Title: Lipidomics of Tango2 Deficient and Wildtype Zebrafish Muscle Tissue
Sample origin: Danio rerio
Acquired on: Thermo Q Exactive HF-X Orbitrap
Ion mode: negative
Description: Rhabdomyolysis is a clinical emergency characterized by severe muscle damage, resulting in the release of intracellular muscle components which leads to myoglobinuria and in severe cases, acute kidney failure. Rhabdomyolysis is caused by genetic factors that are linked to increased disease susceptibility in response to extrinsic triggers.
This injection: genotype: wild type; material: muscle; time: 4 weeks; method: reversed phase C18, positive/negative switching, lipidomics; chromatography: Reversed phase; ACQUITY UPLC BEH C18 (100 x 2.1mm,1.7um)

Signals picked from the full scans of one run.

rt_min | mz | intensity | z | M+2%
14.21 | 1436.971 | 3.6e5 | - | -
14.21 | 246.999 | 2.5e5 | - | -
14.21 | 217.850 | 2.3e5 | - | -
14.21 | 1461.982 | 2.2e5 | - | -
14.21 | 204.940 | 2.0e5 | - | -
14.23 | 724.488 | 1.0e6 | 2 | -
14.23 | 861.054 | 3.6e5 | - | -
14.23 | 320.996 | 3.0e5 | - | -
14.23 | 569.024 | 2.3e5 | - | -
14.23 | 451.036 | 2.2e5 | - | -
14.23 | 240.989 | 2.1e5 | - | -
14.23 | 277.009 | 1.9e5 | - | -
14.23 | 355.000 | 1.7e5 | - | -
14.23 | 453.034 | 1.7e5 | - | -
14.25 | 541.028 | 2.3e5 | - | -
14.28 | 737.496 | 4.7e5 | - | -
14.28 | 206.972 | 2.4e5 | - | -
14.28 | 331.000 | 2.1e5 | - | -
14.30 | 361.009 | 2.5e5 | - | -
14.30 | 1666.964 | 2.4e5 | - | -
14.30 | 365.021 | 1.8e5 | - | -
14.32 | 1475.996 | 2.2e6 | 1 | -
14.32 | 201.802 | 1.8e6 | - | -
14.32 | 915.913 | 6.8e5 | 1 | -
14.32 | 301.672 | 5.3e5 | - | -
14.32 | 301.863 | 2.7e5 | - | -
14.32 | 353.003 | 2.4e5 | - | -
14.32 | 278.987 | 2.1e5 | - | -
14.32 | 558.040 | 1.8e5 | - | -
14.32 | 417.033 | 1.7e5 | - | -
14.34 | 1424.971 | 5.6e5 | - | -
14.34 | 1435.965 | 2.4e5 | - | -
14.34 | 363.006 | 2.1e5 | - | -
14.34 | 380.998 | 1.8e5 | - | -
14.34 | 495.008 | 1.7e5 | - | -
14.37 | 321.814 | 6.2e5 | - | -
14.37 | 1438.989 | 2.3e5 | - | -
14.37 | 226.971 | 2.0e5 | - | -
14.37 | 274.994 | 1.7e5 | - | -
14.39 | 885.902 | 1.6e6 | 1 | -
